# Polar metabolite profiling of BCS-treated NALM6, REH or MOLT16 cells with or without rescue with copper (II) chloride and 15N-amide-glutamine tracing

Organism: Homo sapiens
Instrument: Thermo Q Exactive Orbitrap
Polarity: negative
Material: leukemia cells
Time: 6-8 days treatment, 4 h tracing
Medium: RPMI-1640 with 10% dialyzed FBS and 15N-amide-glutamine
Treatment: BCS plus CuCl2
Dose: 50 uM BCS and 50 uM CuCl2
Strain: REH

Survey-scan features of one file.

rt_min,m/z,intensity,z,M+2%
8.76,171.031,3.2e5,-,-
8.76,162.014,2.6e5,-,-
8.76,136.005,2.5e5,-,-
8.76,123.022,1.9e5,-,-
8.78,364.058,1.9e6,-,-
8.78,305.052,8.6e5,-,-
8.78,397.079,1.8e5,-,-
8.78,139.986,1.6e6,-,-
8.78,323.063,1.3e6,-,-
8.78,319.048,1.1e6,-,-
8.78,375.086,1.0e6,1,-
8.78,308.068,9.9e5,1,-
8.78,234.063,7.6e5,-,-
8.78,215.057,6.3e5,-,-
8.78,155.036,4.7e5,-,-
8.78,139.053,3.6e5,-,-
8.78,374.090,2.8e5,-,-
8.78,220.047,2.7e5,-,-
8.78,295.067,2.5e5,-,-
8.78,219.071,2.0e5,-,-
8.78,405.097,1.7e5,-,-
8.81,130.053,2.2e6,1,-
8.81,318.097,1.9e6,-,-
8.81,71.014,1.3e6,-,-
8.81,439.149,1.0e6,1,-
8.81,165.034,9.3e5,-,-
8.81,242.081,7.6e5,-,-
8.81,369.085,4.2e5,-,-
8.81,165.032,3.9e5,-,-
8.81,237.062,3.1e5,-,-
8.81,291.975,2.8e5,-,-
8.81,451.091,2.4e5,-,-
8.81,484.020,2.2e5,-,-
8.81,153.032,2.2e5,-,-
8.81,123.010,1.9e5,-,-
8.81,109.042,1.9e5,-,-
8.81,198.987,1.7e5,-,-
8.81,210.035,1.7e5,-,-
8.83,353.054,1.7e6,1,-
8.83,352.057,3.5e5,-,-
8.83,336.063,1.3e6,-,-
8.83,195.052,1.2e6,-,-
8.83,125.026,1.1e6,-,-
8.83,233.067,7.7e5,-,-
8.83,422.144,7.2e5,1,-
8.83,357.068,6.1e5,1,-
8.83,179.021,5.5e5,-,-
8.83,294.084,4.2e5,-,-
8.83,331.089,3.8e5,-,-
8.83,364.070,3.6e5,-,-
8.83,143.037,3.6e5,-,-
8.83,110.026,3.4e5,-,-
8.83,391.089,3.3e5,-,-
8.83,274.057,3.2e5,-,-
8.83,211.002,3.1e5,-,-
8.83,129.032,2.7e5,-,-
8.83,368.089,2.1e5,-,-
8.83,137.026,2.0e5,-,-
8.83,265.038,1.6e5,-,-
8.83,185.047,1.5e5,-,-
8.85,280.974,1.8e5,-,-
8.86,197.023,7.5e5,-,-
8.86,353.070,6.6e5,1,-
8.86,280.029,6.3e5,-,-
8.86,187.023,5.3e5,-,-
8.86,402.118,4.3e5,-,-
8.86,310.067,3.9e5,-,-
8.86,155.994,3.0e5,-,-
8.86,318.052,2.7e5,-,-
8.86,384.068,2.6e5,-,-
8.86,448.123,2.5e5,-,-
8.86,319.100,2.2e5,-,-
8.86,156.014,2.1e5,-,-
8.86,664.119,2.0e5,1,-
8.86,142.016,1.8e5,-,-
8.86,125.008,1.8e5,-,-
8.86,81.046,1.7e5,-,-
8.86,320.052,1.5e5,-,-
8.86,293.069,1.5e5,-,-
8.87,363.039,1.4e6,1,-
8.87,334.048,9.3e5,-,-
8.87,362.042,3.4e5,-,-
8.87,275.014,1.6e5,-,-
8.88,291.073,1.5e6,-,-
8.88,256.096,1.1e6,1,-
8.88,287.041,4.1e5,-,-
8.88,333.045,3.5e5,-,-
8.88,159.031,3.1e5,-,-
8.88,469.101,2.8e5,1,-
8.88,373.045,2.7e5,-,-
8.88,96.960,2.3e5,-,-
8.88,562.954,2.3e5,-,-
8.88,345.068,2.2e5,-,-
8.88,223.000,2.1e5,-,-
8.88,145.025,2.0e5,-,-
8.88,355.035,1.6e5,-,-
8.88,317.050,1.6e5,-,-
8.88,101.005,1.6e5,-,-
8.88,229.959,1.5e5,-,-
8.90,144.970,4.4e5,-,-
8.90,284.042,4.1e5,-,-
8.90,155.002,3.7e5,-,-
8.90,252.034,3.0e5,-,-
8.90,116.985,2.8e5,-,-
8.90,226.050,2.7e5,-,-
8.90,106.997,2.7e5,-,-
8.90,367.069,2.6e5,-,-
8.90,251.078,2.3e5,-,-
8.90,173.047,1.9e5,-,-
8.90,186.042,1.9e5,-,-
8.90,376.058,1.6e5,-,-
8.90,99.020,1.5e5,-,-
8.92,269.015,3.9e5,-,-
8.92,229.084,1.6e5,-,-
8.93,383.065,1.7e6,-,-
8.93,75.009,9.9e5,-,-
8.93,163.075,7.3e5,-,-
8.93,377.054,5.1e5,-,-
8.93,438.094,3.0e5,-,-
8.93,123.011,2.1e5,-,-
8.93,428.095,2.0e5,-,-
8.93,325.059,2.0e5,-,-
8.93,246.063,1.9e5,-,-
8.93,199.172,1.5e5,-,-
8.93,165.068,1.5e5,-,-
8.95,439.091,1.3e6,1,6
8.95,334.078,2.0e6,-,-
8.95,145.010,7.4e5,-,-
8.95,378.068,3.1e5,-,-
8.95,92.048,1.8e5,-,-
8.95,465.105,1.7e5,-,-
8.95,171.043,1.7e5,-,-
8.98,151.005,1.7e6,-,-
8.98,419.065,5.2e5,1,-
8.98,154.064,4.0e5,-,-
8.98,402.014,3.1e5,1,-
8.98,193.036,3.0e5,-,-
8.98,381.085,2.3e5,-,-
8.98,377.073,2.1e5,-,-
8.98,167.000,2.0e5,-,-
8.98,174.014,1.6e5,-,-
9.00,563.949,6.9e5,1,-
9.00,255.993,5.5e5,-,-
9.00,465.070,4.1e5,-,-
9.00,172.027,3.9e5,-,-
9.00,168.055,3.4e5,-,-
9.00,170.019,3.2e5,-,-
9.00,335.082,2.7e5,-,-
9.00,212.003,2.7e5,-,-
9.00,156.014,1.7e5,-,-
9.00,483.081,1.6e5,-,-
9.00,210.984,1.6e5,-,-
9.02,321.081,3.0e5,-,-
9.03,168.014,2.2e6,-,-
9.03,435.079,1.9e6,1,17
9.03,335.063,9.2e5,-,-
9.03,401.057,4.8e5,1,-
9.03,346.057,4.6e5,-,-
9.03,133.042,3.7e5,-,-
9.03,122.993,2.6e5,-,-
9.03,138.016,1.6e5,-,-
9.03,146.047,1.5e5,-,-
9.05,271.058,3.0e5,1,-
9.05,334.047,1.5e6,-,-
9.05,381.049,1.3e6,1,-
9.05,380.064,1.0e6,1,-
9.05,409.044,7.1e5,-,-
9.05,362.042,7.0e5,-,-
9.05,88.988,6.9e5,-,-
9.05,383.986,6.2e5,-,-
9.05,408.060,5.7e5,-,-
9.05,382.081,5.7e5,1,-
9.05,138.987,5.4e5,-,-
9.05,169.063,5.3e5,-,-
9.05,379.033,4.9e5,-,-
9.05,168.045,4.9e5,-,-
9.05,276.073,3.9e5,-,-
9.05,137.037,3.5e5,-,-
9.05,380.052,3.4e5,-,-
9.05,166.055,3.3e5,-,-
9.05,229.987,3.2e5,-,-
9.05,345.028,3.2e5,-,-
9.05,362.054,3.2e5,-,-
9.05,379.069,3.0e5,-,-
9.05,290.100,2.9e5,-,-
9.05,348.050,2.9e5,-,-
9.05,144.032,2.9e5,-,-
9.05,135.058,2.7e5,-,-
9.05,291.054,2.5e5,-,-
9.05,407.064,2.2e5,-,-
9.05,392.037,2.1e5,-,-
9.05,378.049,2.1e5,-,-
9.05,352.070,2.1e5,-,-
9.05,164.058,1.9e5,-,-
9.05,289.038,1.8e5,-,-
9.05,305.033,1.7e5,-,-
9.05,408.047,1.6e5,-,-
9.07,383.048,1.4e6,1,-
9.08,89.025,1.5e6,-,-
9.08,80.965,4.8e5,-,-
